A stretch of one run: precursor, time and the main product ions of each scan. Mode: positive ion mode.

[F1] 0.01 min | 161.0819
Product m/z,I
161.082,100.00
120.056,66.99
93.045,34.89
121.063,18.32
134.071,15.23
119.060,14.31
96.045,13.64
95.061,12.50
79.030,7.31
111.055,6.46
92.050,6.40
108.056,3.96
107.060,3.72
136.050,2.50
105.045,2.16
144.055,2.11
94.040,1.99
94.053,1.89
137.058,1.53
146.059,1.51
80.050,1.48

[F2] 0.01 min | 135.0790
Product m/z,I
135.079,100.00
93.045,99.17
94.053,86.82
84.032,11.66
95.061,4.93
83.024,2.54
107.049,2.26

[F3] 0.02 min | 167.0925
Product m/z,I
125.082,100.00
167.093,17.19
149.023,15.92

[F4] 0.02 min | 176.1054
Product m/z,I
176.105,100.00
82.053,46.90
135.079,30.81
95.061,16.80
134.071,14.34
161.082,10.21
108.069,9.66
94.053,7.45
120.055,4.95
149.095,3.86
93.045,3.51
83.061,1.26
87.044,1.22
135.019,1.11
148.086,1.09
96.069,0.98

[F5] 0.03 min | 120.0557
Product m/z,I
120.056,100.00
79.030,47.36
93.045,38.79
92.058,1.41
83.090,1.00

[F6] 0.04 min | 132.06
Product m/z,I
91.029,100.00
105.045,23.47
80.050,12.24

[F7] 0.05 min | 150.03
Product m/z,I
150.027,100.00
108.056,13.21
122.032,12.04
81.045,6.05
86.044,2.58
123.055,2.30

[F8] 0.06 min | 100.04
Product m/z,I
100.040,100.00
83.086,40.45
85.040,38.61
82.074,7.92

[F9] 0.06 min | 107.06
Product m/z,I
107.061,100.00
79.055,86.77
95.049,10.77
80.050,6.48

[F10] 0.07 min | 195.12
Product m/z,I
89.060,100.00
133.086,40.48
195.122,10.03
176.082,6.67
92.069,6.54
166.836,6.12
79.970,5.52

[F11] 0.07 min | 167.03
Product m/z,I
125.082,100.00
149.023,18.85

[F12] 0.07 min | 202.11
Product m/z,I
161.082,100.00
179.092,44.12
202.109,26.03
158.138,3.36

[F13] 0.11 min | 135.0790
Product m/z,I
135.079,100.00
93.045,94.09
94.053,92.38
84.032,11.52
83.025,4.09
95.061,3.64
108.068,2.08
81.045,1.95
107.050,1.95

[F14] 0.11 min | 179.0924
Product m/z,I
137.082,100.00
179.093,15.93
95.061,15.65
120.056,2.84
161.082,2.32

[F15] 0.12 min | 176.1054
Product m/z,I
176.105,100.00
82.053,57.52
135.079,28.76
95.061,18.93
134.071,14.49
94.053,10.53
108.069,10.18
161.082,8.65
120.056,7.15
93.045,4.41
149.094,3.84
96.068,2.53
83.061,1.91
135.019,1.30

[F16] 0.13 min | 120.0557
Product m/z,I
120.056,100.00
79.030,52.73
93.045,38.96

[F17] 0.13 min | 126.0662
Product m/z,I
84.960,100.00
102.971,25.83
120.981,12.04

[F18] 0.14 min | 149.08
Product m/z,I
121.966,100.00
121.029,65.13
130.966,30.27
125.961,15.49
116.972,15.36
103.956,12.64
149.082,11.69
141.970,11.41
84.960,10.01
107.951,9.85
113.964,5.83
117.980,4.74
89.940,4.70
143.927,4.63
114.957,4.35
142.967,4.22
93.034,4.10
107.906,3.77
140.142,3.25
132.966,3.25
131.975,3.13
90.948,3.08

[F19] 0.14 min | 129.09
Product m/z,I
118.967,100.00
123.966,11.78
105.955,8.81
85.007,7.63
100.957,7.00
120.965,6.38
88.969,6.23
87.945,5.27
114.972,5.00
86.007,4.82
86.035,4.61
87.019,2.68
87.956,2.61

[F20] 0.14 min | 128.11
Product m/z,I
116.972,100.00
85.007,37.89
113.964,28.34
86.956,26.42
104.952,21.31
86.964,20.29
117.981,19.37
90.948,14.37
118.967,13.40
75.946,12.92
86.942,11.56
117.960,10.23
94.013,8.00
98.962,7.70
100.025,6.74
93.956,6.62
104.967,6.27
114.956,6.26
105.003,5.89
115.964,5.61
82.066,4.99
128.107,4.98

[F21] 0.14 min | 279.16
Product m/z,I
149.023,100.00
255.880,41.89
167.034,15.72
273.891,3.29
273.856,3.06
228.908,2.82
113.964,2.14
139.987,2.12
210.898,2.12

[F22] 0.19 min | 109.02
Product m/z,I
86.007,100.00
95.012,16.96
77.002,4.77
88.005,3.63
88.953,3.02
89.002,2.20
97.010,2.02

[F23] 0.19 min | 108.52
Product m/z,I
86.007,100.00
95.012,14.98
88.005,10.75
85.007,9.89
97.010,8.94
77.002,3.65
88.953,3.40
94.012,2.46

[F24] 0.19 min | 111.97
Product m/z,I
89.002,100.00
98.008,89.65
88.953,21.08
88.005,8.69
107.013,8.17
111.969,7.44
97.010,6.31
106.963,4.16

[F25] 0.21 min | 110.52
Product m/z,I
87.004,100.00
88.005,14.59
96.010,13.38
97.010,11.21
77.999,5.64
90.948,4.17

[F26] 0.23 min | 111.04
Product m/z,I
88.005,100.00
97.010,86.28
87.005,16.77
106.015,8.52
79.018,5.28
96.010,2.23

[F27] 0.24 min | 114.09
Product m/z,I
90.948,100.00
114.091,31.52
108.958,15.80

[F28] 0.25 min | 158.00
Product m/z,I
125.002,100.00
106.992,40.75
97.008,26.32
111.968,22.84
129.979,11.98
102.091,4.50
78.998,3.86

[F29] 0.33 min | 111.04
Product m/z,I
88.005,100.00
97.010,92.19
87.004,22.97
79.018,15.97
88.024,13.50
106.015,9.16
96.010,2.90
83.050,2.74
93.070,2.72

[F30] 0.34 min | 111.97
Product m/z,I
88.953,100.00
98.007,56.15
89.002,39.33
111.968,33.72
106.963,17.24
97.010,5.19
107.013,3.89
84.045,3.85
88.005,3.20
94.029,2.91
78.038,2.72
94.066,2.71

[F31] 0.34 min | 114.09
Product m/z,I
90.948,100.00
114.091,44.95
108.958,20.37
79.055,2.25
96.081,2.17

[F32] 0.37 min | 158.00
Product m/z,I
125.003,100.00
106.992,39.04
97.008,21.94
111.968,20.28
129.979,11.37
78.997,4.71
102.091,3.33
158.003,2.38

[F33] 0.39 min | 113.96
Product m/z,I
90.948,100.00
113.964,33.40
108.958,18.80
79.055,2.42
96.081,2.28

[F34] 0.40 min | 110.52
Product m/z,I
87.005,100.00
96.010,17.53
88.005,13.28
97.010,10.63
90.948,4.73
77.999,4.01

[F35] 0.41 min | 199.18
Product m/z,I
199.181,100.00
100.076,43.95
111.117,20.30
158.002,6.17
193.949,4.60

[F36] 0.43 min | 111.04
Product m/z,I
88.005,100.00
97.010,94.04
87.005,25.56
79.018,7.34
106.015,7.32
96.009,4.03
83.050,3.60
83.061,3.51
106.004,2.59
93.070,2.10

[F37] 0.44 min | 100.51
Product m/z,I
89.002,100.00
98.008,98.61
83.086,13.33
83.050,4.23
83.024,3.86
76.933,3.45
82.066,2.38

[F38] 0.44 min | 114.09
Product m/z,I
90.948,100.00
114.092,61.28
108.958,21.50
80.035,3.07
96.081,3.03
79.055,2.48

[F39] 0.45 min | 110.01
Product m/z,I
105.004,100.00
100.025,54.15
86.993,30.93
87.004,21.57
82.014,7.54
96.010,2.88
93.045,2.18
83.061,2.17

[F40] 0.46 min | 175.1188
Product m/z,I
175.119,100.00
116.071,43.36
158.092,18.58
130.097,15.93
112.087,4.63
157.108,4.40
114.103,1.59
115.087,0.97

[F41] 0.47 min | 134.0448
Product m/z,I
88.040,100.00
116.034,16.39
134.045,13.22
117.074,5.47

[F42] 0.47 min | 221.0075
Product m/z,I
197.991,100.00
179.981,67.38
100.024,10.72
221.007,7.92
134.045,5.87
202.997,5.37
82.014,3.81
118.035,2.34

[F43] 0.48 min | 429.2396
Product m/z,I
429.239,100.00
212.842,18.60
354.771,11.63
196.868,6.23
124.923,4.95
122.925,3.27
114.894,2.04
208.884,1.79
202.918,1.43

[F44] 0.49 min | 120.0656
Product m/z,I
102.055,100.00
120.066,28.96
84.045,12.15
102.022,4.47
75.045,2.22
103.039,2.04

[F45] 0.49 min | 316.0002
Product m/z,I
231.938,100.00
247.912,31.45
180.003,21.19
247.951,19.57
231.989,14.72
134.019,5.58
112.896,3.73

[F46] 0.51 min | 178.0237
Product m/z,I
178.024,100.00
160.982,81.19
133.037,38.77
117.988,11.13
160.027,6.39

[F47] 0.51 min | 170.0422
Product m/z,I
152.070,100.00
152.032,70.93
110.984,42.02
170.042,40.79
129.020,21.72
147.031,12.71
134.060,12.24
126.055,5.41
96.045,4.67
108.045,4.15
129.077,3.34
88.076,3.26

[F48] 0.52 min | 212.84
Product m/z,I
212.842,100.00
196.048,15.67
116.071,10.38
195.064,1.80
94.930,0.88
179.988,0.55
208.013,0.50

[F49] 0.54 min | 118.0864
Product m/z,I
101.060,100.00
118.086,90.23
100.076,30.44
83.050,11.07
82.066,4.65

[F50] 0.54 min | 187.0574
Product m/z,I
187.057,100.00
116.071,30.00
145.006,13.28
169.017,1.67
141.102,1.20

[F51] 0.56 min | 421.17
Product m/z,I
421.167,100.00
363.162,10.24

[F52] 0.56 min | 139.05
Product m/z,I
139.050,100.00
121.040,61.57
95.061,12.39
93.045,8.09
97.040,1.41

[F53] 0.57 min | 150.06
Product m/z,I
104.053,100.00
133.032,71.44
102.055,25.34
150.058,14.86
87.027,7.53
105.963,3.18
84.045,2.22

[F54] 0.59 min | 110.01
Product m/z,I
105.004,100.00
100.025,63.33
86.993,52.29
82.014,15.65

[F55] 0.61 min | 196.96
Product m/z,I
196.961,100.00
168.054,70.56
94.930,23.03
179.091,22.88
146.041,13.53
138.053,9.68
112.896,8.89
159.049,7.90
154.035,6.67
130.035,6.08
180.074,5.85
84.960,5.36
137.068,5.27
139.052,4.86
187.003,3.70
131.019,2.19
155.047,2.19
126.044,1.82
172.045,1.67
125.056,1.46
96.045,1.45

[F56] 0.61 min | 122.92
Product m/z,I
100.025,100.00
118.035,37.55
82.014,14.16
95.049,11.93
79.018,7.52
88.023,4.25
103.032,2.86
84.081,2.53

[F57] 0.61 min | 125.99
Product m/z,I
84.960,100.00
102.971,23.63
120.981,10.62

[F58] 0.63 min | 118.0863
Product m/z,I
118.086,100.00
101.060,61.57
100.076,19.01
83.050,8.54

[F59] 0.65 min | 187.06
Product m/z,I
187.057,100.00
116.071,45.14
145.006,9.22
141.102,2.56
169.018,1.08

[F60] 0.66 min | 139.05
Product m/z,I
139.050,100.00
121.040,57.13
95.061,10.85
93.045,7.60
97.040,1.37

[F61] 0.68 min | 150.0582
Product m/z,I
104.053,100.00
133.032,71.97
102.055,26.00
150.058,16.70
87.027,7.03

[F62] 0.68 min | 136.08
Product m/z,I
91.055,100.00
119.049,67.58
118.065,4.14
107.049,3.19
109.065,2.59

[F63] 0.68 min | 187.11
Product m/z,I
116.071,100.00
187.108,20.21
145.007,6.56

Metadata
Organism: Homo sapiens
Instrument: Q Exactive
This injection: method: Q Exactive; material: feces
Dataset: AMG SeedGrant
Accession: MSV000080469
